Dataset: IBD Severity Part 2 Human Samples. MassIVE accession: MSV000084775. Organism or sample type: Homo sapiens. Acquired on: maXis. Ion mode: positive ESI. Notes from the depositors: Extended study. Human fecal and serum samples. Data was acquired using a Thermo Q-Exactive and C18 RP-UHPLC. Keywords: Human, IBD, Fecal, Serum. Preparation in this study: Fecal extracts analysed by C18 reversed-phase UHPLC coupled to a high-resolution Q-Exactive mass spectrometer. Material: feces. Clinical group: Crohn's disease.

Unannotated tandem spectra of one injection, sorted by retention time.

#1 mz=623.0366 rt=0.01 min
Peak  M/Z  Int.
1  331.9548  66
2  351.9579  68
3  393.9706  149
4  413.9776  116
5  415.9731  126
6  455.9881  130
7  457.9813  40
8  475.9941  130
9  477.9898  293
10  478.9846  39
11  540.0067  844
12  541.0080  91
13  558.0174  283
14  623.0327  999

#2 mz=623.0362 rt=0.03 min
Peak  M/Z  Int.
1  331.9557  80
2  351.9611  51
3  373.9709  35
4  393.9745  150
5  413.9776  122
6  415.9724  86
7  455.9879  160
8  475.9942  161
9  477.9904  260
10  540.0073  784
11  541.0104  91
12  558.0179  225
13  559.0156  34
14  623.0321  999

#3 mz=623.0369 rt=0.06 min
Peak  M/Z  Int.
1  331.9536  75
2  351.9581  47
3  393.9711  136
4  413.9791  86
5  415.9732  109
6  455.9884  131
7  457.9833  55
8  475.9960  155
9  477.9892  306
10  478.9872  47
11  540.0062  934
12  541.0101  90
13  558.0188  286
14  623.0325  999

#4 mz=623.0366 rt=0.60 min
Peak  M/Z  Int.
1  331.9534  73
2  351.9581  42
3  393.9722  141
4  413.9779  73
5  415.9725  81
6  455.9887  113
7  475.9928  120
8  477.9889  258
9  478.9887  41
10  540.0059  697
11  541.0061  91
12  558.0173  236
13  623.0323  999

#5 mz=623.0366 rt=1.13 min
Peak  M/Z  Int.
1  289.9426  45
2  290.9300  39
3  331.9533  61
4  351.9619  59
5  393.9702  182
6  413.9779  100
7  415.9743  91
8  455.9879  149
9  475.9953  168
10  477.9887  280
11  540.0071  867
12  541.0064  89
13  558.0157  276
14  623.0322  999

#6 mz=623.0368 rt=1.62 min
Peak  M/Z  Int.
1  331.9583  62
2  351.9631  67
3  393.9697  146
4  413.9780  95
5  415.9727  92
6  455.9908  164
7  457.9810  58
8  475.9937  138
9  477.9903  360
10  540.0069  839
11  541.0062  105
12  558.0167  312
13  623.0322  999

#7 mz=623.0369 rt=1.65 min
Peak  M/Z  Int.
1  331.9529  62
2  351.9591  50
3  393.9696  157
4  413.9768  97
5  415.9724  104
6  455.9871  139
7  457.9841  58
8  475.9960  186
9  477.9903  301
10  540.0068  990
11  541.0106  87
12  558.0168  285
13  559.0181  49
14  623.0312  999

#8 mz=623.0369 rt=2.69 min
Peak  M/Z  Int.
1  289.9426  77
2  331.9549  74
3  351.9603  69
4  393.9700  157
5  413.9781  111
6  415.9759  102
7  455.9872  130
8  475.9920  176
9  477.9891  321
10  478.9821  56
11  540.0061  921
12  541.0096  103
13  558.0168  320
14  623.0324  999

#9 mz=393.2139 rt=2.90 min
Peak  M/Z  Int.
1  84.0811  128
2  86.0963  77
3  104.0540  87
4  110.0707  92
5  111.0744  58
6  120.0844  113
7  123.0448  54
8  127.0871  50
9  129.1084  54
10  136.0818  76
11  196.0902  70
12  222.0274  54
13  331.9575  49
14  393.2108  999

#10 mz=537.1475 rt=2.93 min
Peak  M/Z  Int.
1  187.0087  81
2  205.0179  847
3  206.0203  120
4  223.0278  999
5  224.0317  114
6  241.0397  963
7  242.0441  115
8  259.0481  159
9  363.1308  68
10  371.0804  368
11  372.0837  99
12  389.0907  234
13  390.0943  53
14  476.2137  150

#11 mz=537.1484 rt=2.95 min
Peak  M/Z  Int.
1  173.0922  146
2  187.0057  68
3  203.1243  89
4  205.0181  648
5  206.0217  76
6  223.0286  999
7  224.0315  123
8  241.0390  730
9  242.0416  105
10  259.0500  152
11  363.1281  83
12  371.0787  311
13  389.0948  176
14  476.2121  209

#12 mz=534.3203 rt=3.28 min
Peak  M/Z  Int.
1  103.0386  325
2  147.0665  115
3  172.0752  103
4  215.1404  999
5  216.1399  134
6  223.1521  115
7  279.1410  99
8  279.1670  137
9  301.1195  117
10  319.1425  275
11  402.1611  117
12  467.2086  103
13  481.2579  122
14  484.7213  123

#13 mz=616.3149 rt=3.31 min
Peak  M/Z  Int.
1  159.0813  267
2  200.1376  295
3  214.1181  748
4  272.1582  682
5  309.1600  251
6  339.0685  258
7  373.9616  308
8  385.2367  305
9  393.9728  434
10  415.9802  330
11  455.9901  248
12  477.9889  434
13  539.9988  999
14  558.0103  437

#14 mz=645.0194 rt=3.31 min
Peak  M/Z  Int.
1  110.0688  460
2  187.1064  528
3  229.1545  460
4  230.0857  488
5  242.1550  408
6  300.1937  675
7  325.1958  420
8  343.2032  970
9  393.6899  341
10  415.2201  448
11  438.2744  550
12  556.0718  420
13  556.1154  408
14  645.0222  999

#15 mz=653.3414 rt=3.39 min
Peak  M/Z  Int.
1  70.0657  12
2  245.1099  11
3  268.1771  9
4  296.1672  10
5  382.6733  9
6  391.1805  10
7  428.1979  11
8  455.2255  10
9  504.2855  9
10  622.0143  15
11  653.3354  999

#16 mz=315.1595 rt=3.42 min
Peak  M/Z  Int.
1  183.0800  86
2  189.0441  77
3  196.0875  97
4  207.0554  107
5  218.0975  110
6  233.0707  220
7  240.1097  82
8  249.1164  74
9  251.0806  130
10  262.1248  80
11  271.1291  84
12  277.0985  195
13  293.1441  329
14  315.1568  999

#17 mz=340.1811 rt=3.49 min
Peak  M/Z  Int.
1  89.0605  27
2  131.0724  16
3  196.0916  21
4  205.0905  18
5  207.0535  15
6  218.0956  18
7  233.0717  35
8  255.0761  19
9  277.0974  36
10  315.6586  44
11  337.1665  51
12  337.6722  203
13  338.1710  56
14  340.1786  999

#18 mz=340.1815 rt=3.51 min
Peak  M/Z  Int.
1  89.0605  94
2  133.0860  49
3  164.0718  131
4  173.1274  44
5  182.0816  80
6  193.0670  50
7  196.0972  54
8  233.0670  42
9  315.6582  142
10  316.1644  56
11  322.1248  53
12  337.6729  391
13  338.1765  43
14  340.1767  999

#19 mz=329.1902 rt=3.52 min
Peak  M/Z  Int.
1  89.0604  999
2  105.0686  140
3  124.0804  189
4  133.0869  706
5  177.1132  266
6  195.0748  213
7  250.9177  152
8  255.1477  172
9  281.1282  138

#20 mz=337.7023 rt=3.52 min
Peak  M/Z  Int.
1  94.0706  150
2  124.0741  180
3  164.0709  999
4  165.0721  204
5  174.0735  148
6  182.0806  313
7  196.0859  157
8  207.0578  194
9  218.0970  145
10  251.0801  257
11  277.0964  265
12  293.1472  217
13  315.1591  220
14  315.6618  213

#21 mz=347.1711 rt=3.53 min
Peak  M/Z  Int.
1  70.0662  457
2  86.0956  942
3  121.0635  999
4  123.0427  788
5  134.0678  411
6  147.0387  622
7  147.0807  417
8  173.0961  445
9  173.1313  708
10  175.0725  594
11  187.0016  457
12  207.0948  411
13  329.1545  428
14  347.1709  742

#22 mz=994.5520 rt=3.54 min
Peak  M/Z  Int.
1  297.1161  30
2  488.1868  41
3  671.3339  87
4  734.4080  47
5  768.3796  999
6  769.3785  517
7  770.3756  132
8  877.6395  31
9  994.5456  620

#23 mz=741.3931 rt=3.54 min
Peak  M/Z  Int.
1  86.0967  19
2  318.6565  18
3  433.0833  20
4  741.3863  999

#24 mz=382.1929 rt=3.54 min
Peak  M/Z  Int.
1  72.0811  75
2  107.0516  156
3  121.0594  56
4  133.0646  233
5  147.0832  207
6  153.1271  54
7  180.1026  72
8  253.9867  59
9  267.1384  171
10  347.0934  75
11  365.1085  54
12  379.6952  56
13  380.1768  69
14  382.1873  999

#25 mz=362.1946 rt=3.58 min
Peak  M/Z  Int.
1  86.0951  27
2  89.0590  69
3  120.0480  15
4  133.0853  40
5  144.0800  16
6  177.1132  34
7  196.0836  25
8  218.0986  17
9  233.0665  22
10  337.1630  20
11  337.6747  20
12  359.1794  23
13  359.6851  78
14  362.1909  999

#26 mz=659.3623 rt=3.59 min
Peak  M/Z  Int.
1  147.0759  114
2  159.0729  104
3  228.0978  391
4  229.1554  999
5  230.1575  160
6  246.1037  134
7  306.1487  101
8  315.1321  248
9  333.1435  338
10  376.2214  142
11  493.7961  377
12  531.2424  119
13  611.3596  101
14  657.3721  426

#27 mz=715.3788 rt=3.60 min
Peak  M/Z  Int.
1  84.0824  15
2  86.0962  15
3  90.9765  11
4  136.0770  9
5  215.1405  21
6  310.0870  9
7  313.1421  10
8  426.1958  9
9  459.5526  8
10  488.2406  11
11  490.1575  12
12  571.5397  8
13  657.3651  9
14  715.3723  999

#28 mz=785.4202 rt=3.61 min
Peak  M/Z  Int.
1  213.0899  71
2  229.1177  38
3  342.1311  122
4  427.1027  41
5  441.1921  119
6  455.2162  47
7  459.2117  469
8  460.2152  125
9  556.2861  39
10  567.7589  40
11  572.2935  125
12  618.0282  41
13  622.0527  42
14  785.4123  999

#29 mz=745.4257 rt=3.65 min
Peak  M/Z  Int.
1  84.0443  5
2  745.4194  999

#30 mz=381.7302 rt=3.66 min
Peak  M/Z  Int.
1  89.0593  999
2  129.1022  488
3  144.0774  592
4  156.0775  481
5  177.1122  533
6  233.0756  592
7  249.1215  636
8  256.0490  503
9  261.1301  651
10  262.1247  451
11  351.1340  525
12  359.1866  829
13  362.1093  510
14  365.1396  562

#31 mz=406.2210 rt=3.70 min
Peak  M/Z  Int.
1  89.0604  44
2  133.0859  30
3  144.0785  9
4  166.0877  7
5  177.1128  19
6  262.1252  11
7  277.1019  6
8  381.1945  10
9  381.6976  10
10  403.2075  34
11  403.7103  67
12  404.2087  24
13  404.7094  6
14  406.2180  999

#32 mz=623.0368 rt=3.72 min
Peak  M/Z  Int.
1  331.9514  46
2  351.9600  58
3  393.9725  117
4  413.9767  88
5  415.9720  81
6  455.9892  112
7  475.9965  128
8  477.9875  225
9  478.9901  42
10  540.0062  719
11  541.0078  112
12  558.0164  231
13  559.0162  35
14  623.0315  999

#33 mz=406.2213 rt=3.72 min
Peak  M/Z  Int.
1  133.0865  79
2  151.0915  55
3  166.0847  80
4  175.1097  54
5  177.1140  59
6  206.1181  71
7  217.0977  50
8  263.1566  53
9  336.0893  52
10  341.1460  91
11  359.1514  77
12  377.1686  59
13  403.6987  67
14  406.2195  999

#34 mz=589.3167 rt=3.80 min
Peak  M/Z  Int.
1  86.0967  38
2  133.0876  20
3  175.1001  17
4  227.1711  27
5  243.1331  18
6  265.1721  18
7  283.1766  16
8  393.2084  28
9  570.1966  16
10  586.3028  128
11  586.8035  120
12  587.0413  17
13  587.3084  54
14  589.3123  999

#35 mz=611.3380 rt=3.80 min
Peak  M/Z  Int.
1  133.0865  65
2  177.1113  49
3  238.1737  30
4  343.1646  37
5  425.2226  32
6  470.2673  55
7  484.2397  34
8  485.2518  35
9  536.4480  35
10  592.3237  46
11  608.3185  37
12  608.8077  31
13  609.3329  135
14  611.3399  999

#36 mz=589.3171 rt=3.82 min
Peak  M/Z  Int.
1  133.0855  89
2  177.1130  94
3  263.1361  93
4  468.2228  134
5  469.2312  56
6  481.1826  48
7  486.2213  53
8  571.2469  126
9  581.8945  46
10  582.2229  43
11  586.3062  126
12  586.8030  114
13  587.0191  47
14  589.3115  999

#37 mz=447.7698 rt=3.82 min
Peak  M/Z  Int.
1  86.0958  709
2  87.0994  518
3  89.0603  572
4  120.0811  608
5  133.0845  608
6  166.0878  681
7  177.1077  999
8  278.0772  699
9  284.1924  518
10  315.6774  645
11  360.1657  554
12  389.9016  527
13  397.1219  554

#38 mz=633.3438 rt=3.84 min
Peak  M/Z  Int.
1  89.0630  98
2  100.0786  54
3  120.0814  58
4  133.0892  129
5  197.1240  66
6  199.0980  64
7  229.1505  61
8  357.1788  67
9  481.2702  62
10  630.2287  66
11  630.2769  69
12  630.3333  120
13  630.8180  100
14  633.3378  999

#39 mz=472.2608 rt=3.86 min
Peak  M/Z  Int.
1  116.0735  19
2  133.0882  23
3  166.0894  16
4  214.1571  20
5  325.0038  12
6  331.1393  22
7  377.1359  12
8  430.1501  13
9  441.6627  13
10  469.2516  52
11  469.7529  24
12  470.2612  19
13  470.7425  13
14  472.2576  999

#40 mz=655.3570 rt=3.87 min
Peak  M/Z  Int.
1  133.0887  66
2  136.0730  73
3  261.1296  52
4  269.1201  66
5  370.9930  54
6  375.2151  58
7  393.2163  64
8  516.2834  51
9  525.2922  54
10  568.1795  51
11  652.3477  220
12  652.8508  202
13  653.3256  135
14  655.3515  999

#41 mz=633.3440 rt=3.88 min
Peak  M/Z  Int.
1  89.0596  81
2  133.0847  111
3  177.1122  57
4  261.1335  68
5  305.1543  38
6  327.1993  38
7  393.2178  43
8  444.1774  31
9  622.0271  33
10  630.3331  189
11  630.8323  111
12  631.2791  36
13  631.3402  65
14  633.3388  999

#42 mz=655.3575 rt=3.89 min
Peak  M/Z  Int.
1  113.0593  30
2  133.0877  227
3  177.1131  94
4  283.1756  64
5  344.1747  30
6  526.2261  33
7  546.1975  35
8  580.1692  44
9  635.3194  33
10  644.3618  35
11  652.3412  130
12  652.8403  87
13  653.3465  109
14  655.3497  999

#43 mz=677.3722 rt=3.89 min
Peak  M/Z  Int.
1  86.0958  58
2  133.0854  98
3  177.1105  59
4  229.1560  57
5  375.2003  52
6  449.2028  54
7  473.2260  52
8  548.2704  63
9  674.2644  58
10  674.3011  50
11  674.3506  140
12  674.8597  78
13  675.3553  77
14  677.3651  999

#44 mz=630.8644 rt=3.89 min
Peak  M/Z  Int.
1  87.0454  267
2  89.0597  416
3  133.0853  999
4  177.1113  302
5  195.1220  154
6  199.0941  175
7  215.1435  171
8  239.1499  178
9  287.1466  246
10  301.1621  161
11  394.2257  150
12  437.2334  154
13  628.2486  229
14  629.3077  157

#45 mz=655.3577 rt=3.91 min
Peak  M/Z  Int.
1  89.0601  18
2  133.0854  80
3  178.1169  17
4  217.1043  20
5  305.1624  18
6  311.0812  16
7  481.2654  31
8  482.2750  16
9  644.3569  35
10  652.3372  139
11  652.8453  108
12  653.3431  47
13  653.8551  21
14  655.3511  999

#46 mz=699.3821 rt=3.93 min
Peak  M/Z  Int.
1  133.0874  59
2  333.2150  45
3  438.2363  46
4  481.2661  70
5  482.2722  44
6  514.7463  48
7  533.2585  50
8  644.0054  204
9  696.3707  191
10  696.8719  119
11  697.2552  49
12  697.3566  78
13  697.4010  48
14  699.3834  999

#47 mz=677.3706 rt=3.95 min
Peak  M/Z  Int.
1  133.0867  120
2  177.1139  37
3  206.1112  24
4  221.1372  49
5  239.1480  22
6  305.1621  24
7  393.2143  22
8  526.2855  31
9  666.3731  39
10  674.3488  151
11  674.8549  131
12  675.3591  48
13  675.8542  23
14  677.3657  999

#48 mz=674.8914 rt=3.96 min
Peak  M/Z  Int.
1  86.0977  405
2  89.0588  750
3  99.0440  389
4  113.0583  297
5  133.0846  999
6  221.1400  509
7  243.1210  381
8  349.1837  553
9  359.1228  393
10  389.1476  333
11  393.2151  493
12  525.2829  325
13  666.8664  393
14  672.3956  285

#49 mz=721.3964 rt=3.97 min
Peak  M/Z  Int.
1  89.0615  83
2  133.0857  59
3  177.1121  61
4  230.1163  57
5  287.1461  45
6  305.1661  55
7  343.1717  69
8  365.1449  65
9  371.2231  49
10  501.2469  49
11  718.8854  74
12  719.3278  68
13  719.8864  51
14  721.3885  999

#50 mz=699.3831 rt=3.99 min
Peak  M/Z  Int.
1  87.0485  18
2  89.0609  19
3  133.0859  48
4  177.1135  52
5  300.1906  16
6  305.1594  19
7  437.2290  21
8  644.0053  56
9  688.3834  18
10  696.3688  122
11  696.8674  101
12  697.3917  31
13  697.8801  19
14  699.3766  999

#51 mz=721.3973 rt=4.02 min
Peak  M/Z  Int.
1  89.0604  51
2  133.0860  117
3  177.1124  34
4  316.1530  50
5  393.2125  37
6  425.7731  56
7  430.2383  34
8  437.2325  54
9  569.3159  44
10  710.3989  36
11  718.3743  106
12  718.9202  37
13  719.3848  52
14  721.3886  999

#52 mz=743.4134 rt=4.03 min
Peak  M/Z  Int.
1  89.0611  94
2  133.0857  121
3  177.1114  112
4  284.1983  36
5  292.1261  41
6  305.1532  70
7  449.2778  49
8  575.3128  79
9  732.4149  42
10  740.3913  151
11  740.4741  38
12  740.9008  107
13  741.4006  148
14  743.4060  999

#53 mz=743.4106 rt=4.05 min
Peak  M/Z  Int.
1  133.0858  94
2  177.1123  81
3  232.1304  30
4  349.1849  36
5  375.2158  32
6  393.2100  59
7  525.2899  38
8  732.3997  36
9  732.9167  33
10  733.4175  31
11  740.3958  92
12  740.9065  101
13  741.4063  105
14  743.4037  999

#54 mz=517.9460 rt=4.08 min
Peak  M/Z  Int.
1  133.0829  101
2  166.0902  59
3  207.0869  59
4  217.1027  60
5  219.1177  52
6  331.1745  83
7  349.1895  77
8  393.2296  66
9  437.2428  100
10  481.2602  59
11  515.9348  162
12  516.2745  495
13  517.9418  999

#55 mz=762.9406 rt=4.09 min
Peak  M/Z  Int.
1  133.0852  999
2  140.0700  409
3  177.1144  635
4  178.1210  316
5  261.1290  333
6  406.6910  216
7  411.1014  227
8  435.2194  223
9  437.2340  213
10  507.2654  220
11  526.2870  258
12  639.3531  251
13  695.3695  220
14  761.3879  216

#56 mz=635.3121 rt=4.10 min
Peak  M/Z  Int.
1  86.0957  106
2  136.0772  72
3  171.1120  93
4  187.1086  59
5  226.1180  73
6  270.1873  123
7  271.1854  57
8  343.1257  74
9  359.1178  56
10  510.2244  999
11  511.2260  475
12  512.2311  97
13  633.2617  59
14  635.3076  382

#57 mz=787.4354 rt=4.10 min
Peak  M/Z  Int.
1  89.0593  150
2  133.0860  44
3  177.1093  41
4  415.3533  39
5  644.0052  41
6  678.9109  40
7  711.0406  44
8  765.0759  41
9  776.4534  84
10  784.3557  46
11  784.3990  93
12  784.9335  63
13  785.4130  47
14  787.4296  999

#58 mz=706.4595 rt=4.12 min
Peak  M/Z  Int.
1  130.0828  11
2  293.1817  9
3  433.2357  9
4  439.1729  10
5  644.0136  27
6  645.0220  10
7  675.2493  14
8  706.4526  999

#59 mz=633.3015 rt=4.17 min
Peak  M/Z  Int.
1  126.0909  73
2  345.1841  100
3  383.1316  326
4  401.1396  503
5  402.1402  183
6  470.2661  116
7  508.2139  999
8  509.2182  379
9  510.2239  106
10  526.2247  283
11  527.2227  102
12  595.3517  142
13  596.3491  81
14  633.2949  461

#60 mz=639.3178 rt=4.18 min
Peak  M/Z  Int.
1  166.0901  93
2  224.0662  100
3  345.1607  195
4  346.1568  82
5  389.1461  467
6  390.1497  152
7  470.2457  240
8  471.2485  92
9  512.2258  158
10  514.2280  999
11  515.2297  376
12  595.3340  177
13  637.3127  117
14  639.3134  618

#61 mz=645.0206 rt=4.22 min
Peak  M/Z  Int.
1  377.1754  201
2  502.2649  999
3  503.2657  467
4  518.2283  185
5  570.2037  188
6  591.3168  318
7  605.2255  217
8  609.3306  931
9  627.3561  256
10  643.3018  240
11  645.0125  824

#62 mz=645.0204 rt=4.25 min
Peak  M/Z  Int.
1  305.1502  286
2  437.2414  271
3  500.2353  316
4  502.2550  862
5  518.2495  503
6  522.2524  320
7  608.2793  259
8  609.3355  999
9  620.6840  275
10  625.2550  244
11  626.3166  359
12  627.3428  416
13  643.3990  252
14  645.0206  786

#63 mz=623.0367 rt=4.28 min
Peak  M/Z  Int.
1  331.9549  75
2  393.9702  137
3  413.9783  65
4  415.9755  97
5  455.9879  137
6  466.2324  57
7  468.2501  149
8  475.9929  188
9  477.9907  334
10  540.0070  938
11  541.0098  122
12  558.0191  240
13  593.3334  85
14  623.0312  999

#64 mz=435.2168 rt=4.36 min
Peak  M/Z  Int.
1  166.0874  75
2  171.0662  132
3  178.0689  60
4  180.0841  59
5  194.0765  47
6  196.0768  73
7  206.0567  56
8  207.0931  292
9  208.0950  115
10  222.0807  95
11  223.0860  999
12  224.0874  50
13  265.1390  39
14  266.1039  47

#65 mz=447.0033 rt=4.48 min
Peak  M/Z  Int.
1  143.1125  63
2  166.0903  60
3  182.0529  62
4  255.2061  112
5  273.2209  156
6  275.1796  63
7  296.1425  66
8  331.1685  65
9  367.0404  352
10  368.0423  84
11  429.3430  55
12  430.3339  999
13  431.3369  162
14  445.2393  55

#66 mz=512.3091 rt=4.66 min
Peak  M/Z  Int.
1  147.1207  50
2  157.1005  95
3  253.1954  262
4  255.2117  469
5  256.2131  115
6  339.2677  199
7  340.2648  63
8  378.3127  89
9  396.3257  228
10  414.3354  999
11  415.3394  339
12  416.3423  61
13  430.3342  135
14  452.3158  59

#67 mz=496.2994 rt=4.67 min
Peak  M/Z  Int.
1  109.1027  53
2  114.0923  38
3  133.1019  40
4  157.1020  74
5  253.1963  187
6  351.1634  53
7  378.3142  172
8  379.3194  37
9  396.3257  999
10  397.3294  308
11  414.3370  319
12  415.3408  95
13  451.2463  37
14  494.2941  483

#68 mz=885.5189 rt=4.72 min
Peak  M/Z  Int.
1  343.1570  63
2  460.0635  54
3  469.2557  54
4  593.3529  80
5  761.4479  78
6  869.4437  61
7  882.4892  57
8  883.4855  132
9  885.5102  999

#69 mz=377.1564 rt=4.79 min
Peak  M/Z  Int.
1  98.9742  60
2  149.0105  56
3  157.0201  57
4  165.0689  65
5  192.0811  999
6  193.0874  156
7  207.0900  461
8  241.0779  118
9  242.0745  56
10  258.1013  116
11  259.0854  95
12  324.1522  75
13  341.1720  124
14  377.1536  133

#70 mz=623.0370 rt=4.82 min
Peak  M/Z  Int.
1  331.9560  45
2  351.9608  40
3  393.9708  110
4  413.9756  79
5  415.9729  107
6  455.9902  117
7  475.9950  141
8  477.9905  234
9  478.9951  44
10  540.0059  783
11  541.0093  76
12  558.0179  207
13  623.0319  999

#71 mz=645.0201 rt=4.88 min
Peak  M/Z  Int.
1  99.9887  457
2  180.1026  992
3  293.1882  464
4  305.1913  999
5  322.1855  507
6  498.3029  449
7  502.2506  607
8  643.2651  742
9  643.3303  442

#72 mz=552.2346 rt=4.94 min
Peak  M/Z  Int.
1  395.2261  618
2  396.2320  181
3  413.2374  999
4  414.2412  356
5  431.2477  548
6  432.2536  200
7  449.2572  161
8  493.1967  500
9  494.1956  123
10  511.2043  674
11  512.2089  155
12  529.2151  475
13  530.2227  162
14  547.2245  138

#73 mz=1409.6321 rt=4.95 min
Peak  M/Z  Int.
1  111.0444  119
2  189.0764  999
3  190.0779  171
4  225.0792  108
5  243.0862  77
6  279.1062  130
7  317.1243  150
8  321.1172  398
9  335.1338  378
10  457.3330  296
11  467.1797  198
12  468.1785  88
13  503.3386  202
14  679.3674  103

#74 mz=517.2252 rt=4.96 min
Peak  M/Z  Int.
1  142.9377  999
2  144.9357  82
3  169.1069  45
4  215.1832  51
5  397.2711  44
6  419.2544  42
7  424.0226  50
8  435.2365  51
9  489.3277  37
10  517.2243  182

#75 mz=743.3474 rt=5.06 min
Peak  M/Z  Int.
1  180.1023  999
2  181.1047  90
3  207.0910  290
4  208.0921  90
5  305.1834  129
6  375.1415  255
7  403.1454  244
8  405.1443  106
9  406.3015  54
10  421.1545  273
11  422.1522  77
12  423.1553  91
13  439.1635  218
14  441.1637  56

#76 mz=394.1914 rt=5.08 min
Peak  M/Z  Int.
1  159.1135  43
2  178.0757  102
3  180.0823  212
4  190.0665  100
5  191.0720  84
6  193.0747  49
7  195.0937  52
8  205.0780  45
9  206.0842  67
10  207.0933  999
11  208.0970  174
12  235.0972  291
13  236.1075  45
14  247.9326  38

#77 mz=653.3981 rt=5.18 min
Peak  M/Z  Int.
1  126.0903  46
2  194.1185  64
3  207.0897  45
4  236.0957  56
5  236.1288  999
6  237.1359  139
7  238.1313  33
8  284.0657  32
9  293.1836  37
10  361.2129  321
11  362.2156  70
12  527.3014  40

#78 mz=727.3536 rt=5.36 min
Peak  M/Z  Int.
1  180.1029  999
2  181.1059  148
3  192.0817  66
4  207.0924  276
5  208.0926  57
6  305.1864  121
7  377.1532  111
8  379.1495  57
9  405.1613  102
10  406.1623  54
11  407.1611  38
12  423.1698  272
13  424.1705  119
14  425.1668  60

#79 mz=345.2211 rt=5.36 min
Peak  M/Z  Int.
1  146.0603  272
2  147.0565  154
3  161.0713  232
4  162.0528  116
5  170.0655  104
6  184.0751  263
7  185.0733  116
8  187.0895  96
9  201.0662  95
10  201.1037  109
11  206.0670  135
12  284.2029  383
13  285.1977  999
14  286.2021  200

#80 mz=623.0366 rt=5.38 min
Peak  M/Z  Int.
1  289.9433  39
2  290.9254  45
3  291.9415  37
4  331.9553  60
5  393.9709  104
6  413.9758  69
7  415.9733  72
8  455.9893  98
9  475.9960  139
10  477.9925  250
11  540.0063  756
12  541.0043  105
13  558.0186  191
14  623.0315  999

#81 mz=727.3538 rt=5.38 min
Peak  M/Z  Int.
1  180.1021  999
2  181.1062  41
3  192.0808  46
4  207.0921  271
5  235.1007  43
6  305.1843  113
7  377.1514  114
8  379.1461  62
9  405.1624  46
10  407.1516  40
11  423.1694  263
12  424.1738  56
13  425.1651  102
14  467.2706  54

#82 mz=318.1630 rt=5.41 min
Peak  M/Z  Int.
1  83.0858  34
2  120.0797  40
3  126.0918  72
4  138.0906  131
5  180.1030  999
6  181.1077  75
7  188.0361  39
8  206.0499  260
9  207.0576  31
10  222.0425  43
11  224.0587  250
12  225.0671  41
13  242.0731  222

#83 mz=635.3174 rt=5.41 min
Peak  M/Z  Int.
1  180.1028  149
2  331.1328  498
3  349.1428  715
4  362.1426  69
5  367.1555  999
6  368.1592  203
7  385.1415  130
8  403.1553  98
9  456.2160  512
10  457.2212  165
11  466.2397  75
12  510.2285  663
13  511.2251  152
14  635.3108  363

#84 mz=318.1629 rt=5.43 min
Peak  M/Z  Int.
1  95.0880  41
2  120.0810  39
3  126.0879  36
4  134.1010  42
5  137.0611  123
6  138.0919  116
7  180.1021  999
8  181.1056  180
9  206.0492  360
10  207.0522  33
11  224.0605  196
12  225.0644  30
13  226.0085  31
14  242.0686  222

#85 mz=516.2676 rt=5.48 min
Peak  M/Z  Int.
1  429.2307  238
2  430.2382  61
3  447.2442  249
4  448.2429  92
5  465.2522  999
6  466.2565  232
7  467.2564  65
8  493.2490  31

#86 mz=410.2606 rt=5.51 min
Peak  M/Z  Int.
1  161.1398  183
2  214.9205  228
3  253.1965  190
4  271.2276  632
5  327.2703  285
6  341.2437  180
7  355.2679  999
8  373.2798  490
9  396.3237  266
10  401.2672  237
11  408.2338  187

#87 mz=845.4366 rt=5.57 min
Peak  M/Z  Int.
1  189.0799  129
2  343.1008  299
3  845.4297  999

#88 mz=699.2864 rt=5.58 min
Peak  M/Z  Int.
1  211.1518  43
2  295.1073  38
3  308.1267  75
4  415.2908  40
5  416.2206  52
6  416.3506  250
7  417.3578  75
8  562.2624  100
9  563.2641  121
10  564.2649  39
11  699.2851  999

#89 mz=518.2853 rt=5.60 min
Peak  M/Z  Int.
1  395.2288  280
2  396.2285  149
3  413.2361  920
4  414.2386  207
5  429.2309  419
6  431.2487  999
7  432.2538  349
8  447.2462  520
9  448.2440  390
10  449.2588  559
11  450.2670  215
12  465.2510  321
13  467.2706  110
14  473.2911  102

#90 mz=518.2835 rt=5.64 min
Peak  M/Z  Int.
1  395.2230  165
2  413.2374  676
3  414.2380  109
4  431.2469  907
5  432.2491  242
6  447.2447  123
7  449.2570  999
8  450.2611  207
9  465.2511  45
10  467.2693  493
11  468.2708  136
12  477.2485  83
13  495.2646  69
14  496.2643  62

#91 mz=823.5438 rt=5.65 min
Peak  M/Z  Int.
1  357.2843  43
2  429.2195  49
3  435.2545  93
4  447.2531  42
5  449.2527  53
6  465.2623  49
7  467.2628  73
8  787.5146  51
9  792.5237  46
10  805.5305  72
11  806.5302  50
12  807.5288  44
13  821.5234  331
14  823.5403  999
